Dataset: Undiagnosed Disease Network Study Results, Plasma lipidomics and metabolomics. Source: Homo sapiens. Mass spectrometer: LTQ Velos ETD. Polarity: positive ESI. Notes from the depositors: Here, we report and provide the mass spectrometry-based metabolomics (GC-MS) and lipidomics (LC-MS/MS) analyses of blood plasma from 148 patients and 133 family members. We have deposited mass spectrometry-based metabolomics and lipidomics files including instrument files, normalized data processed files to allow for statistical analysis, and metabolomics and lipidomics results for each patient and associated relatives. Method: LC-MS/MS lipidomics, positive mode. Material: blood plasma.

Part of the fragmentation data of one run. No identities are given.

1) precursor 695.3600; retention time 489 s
'184.033' '999'
'185.071' '96'
'337.289' '74'
'565.311' '163'
'607.455' '106'
'635.257' '187'
'637.329' '102'
'676.818' '69'
'677.503' '252'
'678.490' '157'

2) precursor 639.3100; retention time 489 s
'337.021' '53'
'338.027' '53'
'393.085' '58'
'394.089' '123'
'395.091' '101'
'526.183' '167'
'527.185' '367'
'582.244' '234'
'583.248' '999'
'639.309' '170'

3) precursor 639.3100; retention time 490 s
'509.240' '27'
'527.225' '25'
'581.276' '43'
'582.320' '245'
'583.270' '999'
'621.401' '46'

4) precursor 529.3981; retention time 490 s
'104.107' '450'
'184.073' '999'
'258.110' '24'
'346.332' '28'
'511.386' '109'
'529.393' '170'

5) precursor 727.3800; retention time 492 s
'369.182' '78'
'557.206' '37'
'613.268' '319'
'669.330' '999'
'727.383' '431'

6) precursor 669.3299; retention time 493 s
'181.026' '210'
'189.031' '39'
'245.093' '86'
'283.109' '129'
'313.120' '323'
'369.182' '999'
'501.143' '47'
'557.206' '531'
'613.268' '813'
'669.331' '327'

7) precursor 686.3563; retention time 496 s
'386.219' '27'
'401.258' '21'
'651.423' '32'
'668.600' '84'
'669.388' '999'

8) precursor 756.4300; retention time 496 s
'133.086' '89'
'184.073' '112'
'345.303' '33'
'369.181' '165'
'488.969' '38'
'557.211' '51'
'613.268' '455'
'669.330' '999'
'670.473' '32'
'756.433' '164'

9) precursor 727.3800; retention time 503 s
'175.821' '45'
'184.074' '49'
'368.067' '45'
'369.182' '117'
'434.500' '45'
'613.267' '515'
'669.329' '999'
'672.478' '58'
'681.926' '42'
'727.383' '287'

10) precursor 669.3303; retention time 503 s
'181.026' '210'
'245.093' '82'
'283.109' '127'
'313.119' '329'
'369.182' '999'
'383.198' '38'
'501.143' '48'
'557.206' '526'
'613.268' '838'
'669.329' '301'

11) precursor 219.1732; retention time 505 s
'123.150' '137'
'149.147' '131'
'159.122' '498'
'161.198' '277'
'163.152' '186'
'173.225' '150'
'175.217' '187'
'177.213' '648'
'191.123' '372'
'201.168' '999'

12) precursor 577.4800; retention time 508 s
'279.236' '41'
'375.359' '63'
'391.306' '40'
'433.386' '47'
'523.461' '81'
'541.446' '392'
'558.630' '86'
'559.487' '999'
'568.919' '60'
'577.487' '735'

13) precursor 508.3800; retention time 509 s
'104.088' '518'
'184.083' '48'
'431.288' '36'
'448.284' '32'
'449.404' '36'
'473.383' '18'
'489.393' '33'
'490.399' '163'
'491.407' '38'
'508.381' '999'

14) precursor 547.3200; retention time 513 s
'415.352' '73'
'417.295' '88'
'433.352' '282'
'447.389' '51'
'487.368' '153'
'489.298' '56'
'511.437' '100'
'528.604' '120'
'529.470' '999'
'530.406' '175'

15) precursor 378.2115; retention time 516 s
'99.011' '239'
'101.128' '120'
'115.105' '114'
'141.061' '108'
'157.109' '165'
'248.070' '145'
'319.283' '114'
'360.254' '450'
'361.171' '298'
'378.216' '999'

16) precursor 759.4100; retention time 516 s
'123.042' '25'
'184.073' '167'
'241.062' '63'
'245.093' '116'
'283.263' '76'
'284.266' '61'
'371.198' '52'
'401.208' '999'
'661.437' '31'
'701.357' '364'

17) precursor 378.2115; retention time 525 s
'97.136' '353'
'99.029' '629'
'113.103' '356'
'115.155' '508'
'123.090' '300'
'141.126' '255'
'157.121' '416'
'248.198' '364'
'360.310' '999'
'361.186' '922'

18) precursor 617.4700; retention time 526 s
'337.262' '999'
'339.297' '708'
'487.316' '88'
'557.382' '109'
'598.560' '77'
'599.519' '325'
'600.496' '132'

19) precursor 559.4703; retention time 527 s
'417.332' '32'
'425.346' '21'
'429.315' '25'
'447.316' '21'
'463.300' '34'
'523.438' '130'
'540.662' '28'
'541.450' '280'
'542.370' '32'
'559.479' '999'

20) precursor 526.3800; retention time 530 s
'104.107' '54'
'184.073' '999'
'185.077' '414'
'186.077' '248'
'283.262' '26'
'508.365' '49'
'526.379' '102'

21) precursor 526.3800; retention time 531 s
'184.078' '744'
'185.043' '307'
'186.049' '207'
'506.422' '35'
'507.393' '180'
'508.376' '999'
'509.381' '151'

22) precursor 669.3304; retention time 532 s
'181.026' '179'
'245.094' '74'
'283.109' '126'
'313.120' '305'
'369.182' '999'
'383.198' '35'
'501.143' '37'
'557.206' '563'
'613.269' '939'
'669.331' '424'

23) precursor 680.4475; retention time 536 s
'184.089' '999'
'424.313' '22'
'550.457' '30'
'645.293' '26'
'662.481' '91'
'663.486' '82'
'672.030' '28'

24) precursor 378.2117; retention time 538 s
'97.069' '297'
'99.039' '550'
'101.085' '252'
'115.082' '295'
'123.079' '287'
'141.093' '299'
'157.016' '457'
'248.188' '344'
'360.217' '793'
'361.203' '999'

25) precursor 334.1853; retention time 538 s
'97.111' '319'
'99.120' '292'
'101.068' '285'
'113.119' '271'
'115.039' '303'
'169.032' '337'
'171.112' '340'
'299.156' '244'
'316.298' '850'
'317.206' '999'

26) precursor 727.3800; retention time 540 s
'483.381' '441'
'539.410' '345'
'597.457' '999'
'629.285' '358'
'639.536' '408'
'667.558' '562'
'669.533' '815'
'708.980' '448'
'709.618' '928'
'710.520' '375'

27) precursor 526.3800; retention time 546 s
'104.107' '394'
'105.110' '114'
'184.073' '999'
'185.077' '351'
'186.077' '197'
'507.363' '74'
'508.365' '132'
'526.376' '426'

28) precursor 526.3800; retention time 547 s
'184.187' '265'
'185.125' '74'
'507.508' '999'
'508.327' '229'

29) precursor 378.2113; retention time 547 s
'97.068' '445'
'99.057' '488'
'101.059' '351'
'113.066' '291'
'115.076' '555'
'123.110' '325'
'157.114' '536'
'248.164' '346'
'360.315' '999'
'361.197' '821'

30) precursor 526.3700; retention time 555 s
'104.107' '474'
'105.110' '141'
'184.073' '999'
'185.077' '369'
'186.077' '254'
'343.310' '26'
'508.365' '143'
'526.376' '309'

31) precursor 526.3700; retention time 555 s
'184.067' '240'
'185.075' '92'
'186.097' '48'
'506.489' '38'
'507.466' '421'
'508.434' '999'
'509.168' '26'

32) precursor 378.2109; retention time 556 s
'97.135' '307'
'99.130' '620'
'113.091' '411'
'115.142' '387'
'123.110' '314'
'141.110' '218'
'157.179' '393'
'248.217' '371'
'360.268' '999'
'361.224' '831'

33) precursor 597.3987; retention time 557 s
'219.185' '999'
'219.797' '30'
'524.292' '52'
'578.852' '27'
'579.745' '97'
'580.443' '160'

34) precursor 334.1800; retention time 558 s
'97.105' '288'
'99.111' '241'
'101.049' '192'
'113.017' '215'
'157.105' '181'
'167.130' '180'
'169.112' '251'
'215.065' '190'
'316.182' '542'
'317.096' '999'

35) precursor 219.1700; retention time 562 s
'135.090' '74'
'159.055' '418'
'161.131' '250'
'163.129' '170'
'173.155' '145'
'175.186' '132'
'177.192' '418'
'191.191' '156'
'201.194' '999'
'203.130' '103'

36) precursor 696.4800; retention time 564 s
'309.286' '206'
'566.409' '58'
'636.361' '64'
'637.371' '108'
'638.389' '346'
'661.467' '60'
'664.535' '492'
'678.609' '185'
'679.483' '999'
'696.475' '341'

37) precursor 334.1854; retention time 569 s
'99.081' '192'
'101.126' '375'
'115.144' '299'
'157.094' '196'
'169.018' '295'
'171.043' '335'
'215.139' '190'
'274.121' '194'
'316.131' '592'
'317.136' '999'

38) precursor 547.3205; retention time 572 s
'417.168' '159'
'459.288' '84'
'487.366' '356'
'488.344' '160'
'489.320' '117'
'511.373' '86'
'512.378' '91'
'528.626' '229'
'529.443' '999'
'530.367' '325'

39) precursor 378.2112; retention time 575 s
'97.131' '316'
'99.109' '420'
'101.119' '284'
'113.028' '358'
'115.099' '465'
'123.143' '306'
'157.072' '330'
'248.081' '410'
'360.337' '999'
'361.279' '758'

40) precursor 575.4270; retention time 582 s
'295.197' '132'
'297.215' '140'
'403.373' '62'
'445.348' '66'
'461.401' '142'
'515.244' '76'
'539.439' '167'
'556.630' '65'
'557.489' '999'
'558.354' '76'

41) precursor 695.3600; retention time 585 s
'184.124' '406'
'565.391' '715'
'607.473' '438'
'621.343' '454'
'635.432' '729'
'637.432' '798'
'659.391' '437'
'676.920' '529'
'677.538' '999'
'678.473' '485'

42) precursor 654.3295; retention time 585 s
'99.026' '36'
'329.097' '103'
'330.099' '90'
'409.063' '111'
'410.066' '103'
'541.157' '170'
'542.159' '505'
'597.217' '132'
'598.223' '999'
'637.308' '31'

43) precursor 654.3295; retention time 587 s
'369.247' '25'
'370.313' '32'
'541.214' '20'
'542.260' '89'
'597.243' '166'
'598.311' '985'
'619.444' '22'
'636.758' '110'
'637.411' '999'

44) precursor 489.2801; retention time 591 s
'401.211' '145'
'429.287' '126'
'431.226' '166'
'443.491' '71'
'445.405' '98'
'453.416' '70'
'454.275' '150'
'471.229' '999'
'472.281' '352'
'480.822' '322'

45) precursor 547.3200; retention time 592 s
'417.178' '268'
'459.212' '154'
'487.335' '275'
'488.544' '98'
'489.433' '81'
'503.298' '73'
'511.495' '101'
'528.543' '259'
'529.462' '999'
'530.399' '435'

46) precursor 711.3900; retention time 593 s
'123.041' '22'
'369.182' '999'
'447.169' '310'
'597.273' '34'
'621.308' '62'
'653.335' '108'
'711.381' '34'

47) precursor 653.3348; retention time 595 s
'181.026' '228'
'267.151' '32'
'353.188' '44'
'369.182' '999'
'447.169' '320'
'541.159' '59'
'597.219' '99'
'597.274' '116'
'621.309' '60'
'653.337' '225'

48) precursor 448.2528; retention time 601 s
'97.094' '160'
'99.126' '204'
'157.066' '181'
'169.067' '258'
'294.352' '469'
'318.223' '378'
'413.251' '289'
'429.411' '269'
'430.456' '557'
'431.250' '999'

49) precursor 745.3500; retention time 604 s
'123.041' '131'
'133.086' '209'
'177.111' '74'
'184.073' '999'
'195.099' '92'
'562.411' '97'
'631.233' '627'
'632.238' '82'
'687.295' '939'
'688.300' '148'

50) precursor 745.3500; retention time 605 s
'184.088' '41'
'615.354' '60'
'657.434' '25'
'684.524' '24'
'685.430' '102'
'687.237' '999'
'687.857' '53'
'726.396' '27'
'727.555' '345'
'728.573' '147'

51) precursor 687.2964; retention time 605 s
'198.992' '326'
'331.086' '375'
'387.148' '841'
'388.152' '88'
'519.109' '217'
'575.172' '931'
'576.175' '139'
'631.235' '999'
'632.239' '176'
'687.297' '191'

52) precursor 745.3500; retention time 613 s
'123.041' '111'
'133.086' '122'
'181.083' '79'
'184.073' '999'
'185.076' '64'
'195.099' '98'
'211.093' '51'
'499.285' '48'
'685.436' '49'
'687.285' '62'

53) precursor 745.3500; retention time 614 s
'184.149' '158'
'615.465' '461'
'657.520' '102'
'671.441' '151'
'685.363' '406'
'686.575' '125'
'687.404' '482'
'727.032' '253'
'727.692' '999'
'728.592' '526'

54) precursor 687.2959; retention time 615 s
'123.041' '92'
'181.083' '56'
'195.098' '49'
'198.992' '298'
'331.085' '356'
'387.147' '750'
'519.108' '204'
'575.171' '914'
'631.233' '999'
'687.292' '195'

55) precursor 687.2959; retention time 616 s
'387.302' '30'
'443.323' '34'
'557.341' '91'
'575.309' '39'
'599.469' '33'
'627.565' '42'
'631.302' '999'
'668.879' '38'
'669.630' '173'
'670.521' '95'

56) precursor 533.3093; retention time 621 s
'403.249' '111'
'445.341' '65'
'473.256' '179'
'475.373' '114'
'487.399' '80'
'497.393' '390'
'514.712' '171'
'515.407' '999'
'516.351' '205'
'524.854' '303'

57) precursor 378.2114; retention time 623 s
'97.073' '435'
'99.056' '627'
'113.049' '504'
'115.123' '617'
'123.155' '358'
'157.131' '497'
'171.109' '250'
'248.143' '445'
'360.299' '999'
'361.268' '973'

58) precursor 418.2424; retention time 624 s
'275.262' '89'
'331.138' '103'
'359.256' '146'
'361.244' '103'
'363.233' '186'
'373.265' '66'
'383.260' '90'
'384.219' '93'
'401.269' '999'
'402.311' '249'

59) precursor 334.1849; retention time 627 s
'97.106' '324'
'113.064' '281'
'123.140' '151'
'149.112' '217'
'157.198' '184'
'167.124' '201'
'169.193' '401'
'171.165' '311'
'316.249' '669'
'317.154' '999'

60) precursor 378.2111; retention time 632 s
'97.107' '380'
'99.115' '527'
'111.133' '344'
'113.119' '443'
'115.062' '525'
'123.158' '289'
'157.050' '474'
'248.156' '406'
'360.302' '969'
'361.309' '999'

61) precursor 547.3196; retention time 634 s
'403.122' '77'
'417.211' '184'
'459.358' '78'
'487.376' '172'
'489.398' '80'
'503.388' '101'
'511.475' '101'
'528.515' '334'
'529.485' '999'
'530.372' '351'

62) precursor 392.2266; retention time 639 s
'99.014' '226'
'113.115' '324'
'149.000' '347'
'157.142' '248'
'279.279' '181'
'280.149' '377'
'357.213' '359'
'373.286' '340'
'374.304' '999'
'375.211' '953'

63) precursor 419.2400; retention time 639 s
'95.085' '662'
'109.101' '999'
'121.100' '559'
'123.080' '560'
'123.117' '742'
'135.896' '434'
'151.148' '632'
'363.157' '431'
'401.304' '416'
'401.350' '438'

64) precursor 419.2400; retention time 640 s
'293.312' '81'
'331.289' '118'
'359.249' '142'
'361.193' '104'
'363.182' '136'
'373.135' '115'
'383.287' '117'
'384.230' '89'
'401.245' '999'
'402.174' '267'

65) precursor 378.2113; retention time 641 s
'99.079' '578'
'101.113' '258'
'113.123' '468'
'123.131' '322'
'141.153' '384'
'157.151' '518'
'248.222' '399'
'342.856' '265'
'360.275' '926'
'361.306' '999'

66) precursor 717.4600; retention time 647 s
'191.122' '65'
'532.224' '46'
'588.293' '26'
'644.307' '252'
'699.535' '135'
'700.431' '999'

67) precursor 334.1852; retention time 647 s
'97.074' '264'
'101.125' '296'
'109.137' '141'
'113.025' '127'
'115.093' '176'
'157.147' '164'
'171.113' '138'
'215.124' '142'
'316.195' '620'
'317.210' '999'

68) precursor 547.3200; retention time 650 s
'417.361' '199'
'459.279' '130'
'487.341' '215'
'489.372' '86'
'511.513' '92'
'512.392' '100'
'528.592' '397'
'529.488' '999'
'530.401' '359'
'538.659' '89'

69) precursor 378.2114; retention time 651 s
'97.110' '495'
'99.109' '586'
'111.145' '439'
'113.085' '469'
'115.096' '606'
'123.132' '365'
'157.036' '379'
'248.176' '443'
'360.287' '809'
'361.251' '999'

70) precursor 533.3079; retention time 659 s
'403.273' '123'
'445.359' '93'
'473.293' '191'
'475.291' '114'
'487.500' '93'
'497.481' '261'
'514.678' '134'
'515.487' '999'
'516.336' '220'
'524.877' '308'

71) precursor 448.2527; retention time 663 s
'99.053' '185'
'109.136' '144'
'115.047' '126'
'141.144' '207'
'169.151' '238'
'318.244' '362'
'413.276' '277'
'429.506' '165'
'430.347' '578'
'431.217' '999'

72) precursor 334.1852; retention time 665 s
'97.087' '363'
'101.083' '419'
'109.044' '225'
'113.035' '237'
'115.115' '260'
'157.149' '217'
'169.118' '291'
'171.157' '279'
'299.187' '221'
'317.234' '999'

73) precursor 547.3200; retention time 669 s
'417.378' '195'
'447.337' '77'
'459.365' '106'
'487.205' '220'
'489.332' '112'
'503.256' '66'
'512.308' '84'
'528.756' '386'
'529.510' '999'
'530.389' '359'

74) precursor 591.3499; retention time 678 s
'401.343' '87'
'461.305' '221'
'503.310' '169'
'529.516' '92'
'531.263' '367'
'533.398' '250'
'547.273' '99'
'572.681' '287'
'573.515' '999'
'574.426' '306'

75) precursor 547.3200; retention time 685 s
'417.294' '218'
'459.230' '218'
'487.292' '215'
'489.330' '199'
'503.392' '96'
'511.327' '77'
'512.257' '83'
'528.567' '350'
'529.432' '999'
'530.293' '382'

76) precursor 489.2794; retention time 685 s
'317.139' '316'
'359.245' '130'
'377.075' '525'
'401.220' '178'
'429.365' '128'
'431.474' '151'
'454.312' '141'
'471.414' '999'
'472.286' '277'
'480.861' '357'

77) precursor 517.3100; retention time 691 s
'385.286' '176'
'387.329' '268'
'457.149' '406'
'459.323' '290'
'473.360' '249'
'481.411' '188'
'482.398' '172'
'498.750' '212'
'499.403' '999'
'500.262' '436'

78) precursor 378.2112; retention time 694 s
'97.059' '348'
'99.059' '355'
'113.029' '373'
'115.058' '493'
'123.098' '300'
'157.074' '309'
'248.135' '247'
'343.259' '327'
'360.303' '999'
'361.268' '690'

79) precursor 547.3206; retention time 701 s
'417.258' '148'
'459.258' '134'
'487.326' '177'
'489.396' '122'
'503.269' '112'
'511.545' '80'
'515.499' '60'
'528.674' '193'
'529.477' '999'
'530.295' '349'

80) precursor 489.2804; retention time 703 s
'317.102' '409'
'335.075' '104'
'359.200' '92'
'377.105' '682'
'429.115' '150'
'431.244' '136'
'453.369' '146'
'471.415' '999'
'472.302' '282'
'480.831' '274'

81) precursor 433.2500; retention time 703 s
'313.309' '84'
'321.089' '122'
'323.025' '91'
'345.158' '102'
'373.229' '256'
'375.218' '105'
'387.347' '81'
'397.269' '108'
'415.328' '999'
'416.201' '784'

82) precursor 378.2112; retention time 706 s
'97.085' '320'
'99.065' '456'
'111.077' '276'
'115.037' '434'
'123.070' '298'
'141.154' '289'
'157.127' '444'
'248.139' '410'
'360.332' '999'
'361.202' '835'

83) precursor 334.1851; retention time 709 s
'99.053' '211'
'101.134' '307'
'113.110' '212'
'157.032' '182'
'169.098' '214'
'171.104' '173'
'215.083' '211'
'299.233' '182'
'316.272' '515'
'317.195' '999'

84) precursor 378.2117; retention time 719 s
'97.129' '428'
'99.068' '659'
'101.089' '263'
'113.069' '315'
'123.156' '274'
'157.081' '492'
'248.144' '221'
'359.422' '331'
'360.302' '999'
'361.207' '935'

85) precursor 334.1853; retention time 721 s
'97.120' '358'
'101.004' '401'
'109.096' '218'
'113.140' '213'
'115.054' '273'
'157.127' '242'
'169.154' '307'
'171.113' '439'
'316.224' '651'
'317.133' '999'

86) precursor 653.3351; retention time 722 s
'227.047' '31'
'281.130' '44'
'283.109' '99'
'311.140' '83'
'337.192' '50'
'367.203' '85'
'447.169' '26'
'541.211' '107'
'597.274' '547'
'653.336' '999'

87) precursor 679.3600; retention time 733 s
'479.310' '133'
'500.560' '183'
'549.339' '371'
'591.333' '167'
'619.405' '295'
'620.513' '130'
'621.380' '999'
'661.545' '375'
'662.508' '633'
'663.591' '133'

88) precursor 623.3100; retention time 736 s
'147.117' '83'
'148.120' '48'
'244.997' '75'
'295.109' '37'
'377.091' '71'
'378.094' '69'
'433.154' '433'
'434.157' '668'
'435.160' '109'
'623.316' '999'

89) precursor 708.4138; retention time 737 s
'578.485' '185'
'621.243' '999'
'633.454' '197'
'645.318' '206'
'648.774' '198'
'650.583' '237'
'673.399' '409'
'689.602' '408'
'690.554' '549'
'691.548' '594'

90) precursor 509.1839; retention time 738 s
'223.039' '132'
'279.128' '87'
'397.051' '42'
'453.130' '999'
'453.768' '25'
'509.176' '535'

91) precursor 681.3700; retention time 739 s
'407.378' '99'
'500.547' '151'
'507.467' '108'
'551.340' '268'
'621.319' '497'
'622.347' '999'
'623.421' '156'
'639.427' '165'
'663.537' '364'
'672.855' '108'

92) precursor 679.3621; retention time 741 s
'306.186' '181'
'323.229' '170'
'347.241' '247'
'367.379' '230'
'565.277' '217'
'619.400' '589'
'647.602' '251'
'660.484' '219'
'661.445' '999'
'662.526' '487'

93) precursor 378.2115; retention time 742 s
'97.096' '243'
'98.974' '619'
'113.083' '291'
'115.064' '412'
'123.133' '317'
'141.137' '389'
'157.061' '359'
'247.994' '339'
'360.172' '999'
'361.186' '762'

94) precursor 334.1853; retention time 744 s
'97.114' '245'
'101.080' '263'
'111.153' '179'
'113.116' '200'
'157.074' '232'
'169.112' '289'
'171.128' '343'
'299.164' '162'
'316.250' '556'
'317.176' '999'

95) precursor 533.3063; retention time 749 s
'403.250' '227'
'421.376' '101'
'445.356' '172'
'473.199' '362'
'475.300' '127'
'497.471' '169'
'514.659' '234'
'515.436' '999'
'516.392' '340'
'524.758' '379'

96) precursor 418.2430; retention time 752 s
'127.100' '123'
'275.246' '183'
'293.258' '96'
'359.169' '143'
'361.198' '97'
'363.223' '195'
'383.329' '110'
'384.214' '102'
'401.275' '999'
'402.268' '264'

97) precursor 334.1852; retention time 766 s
'97.090' '253'
'101.126' '245'
'113.080' '214'
'115.132' '218'
'157.168' '225'
'167.132' '214'
'169.187' '322'
'171.108' '294'
'316.238' '914'
'317.206' '999'

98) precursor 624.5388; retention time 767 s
'133.061' '55'
'177.039' '59'
'221.069' '52'
'273.193' '74'
'283.140' '33'
'327.215' '593'
'467.353' '999'
'566.416' '33'
'606.426' '71'
'607.496' '264'

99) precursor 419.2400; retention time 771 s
'85.088' '124'
'127.118' '316'
'275.138' '337'
'293.204' '216'
'331.212' '128'
'359.216' '139'
'363.163' '235'
'383.303' '122'
'401.315' '999'
'402.202' '320'

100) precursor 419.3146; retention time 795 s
'127.130' '814'
'149.102' '87'
'261.128' '78'
'275.076' '999'
'289.234' '78'
'293.132' '356'
'359.184' '84'
'363.183' '101'
'401.286' '543'
'402.241' '211'
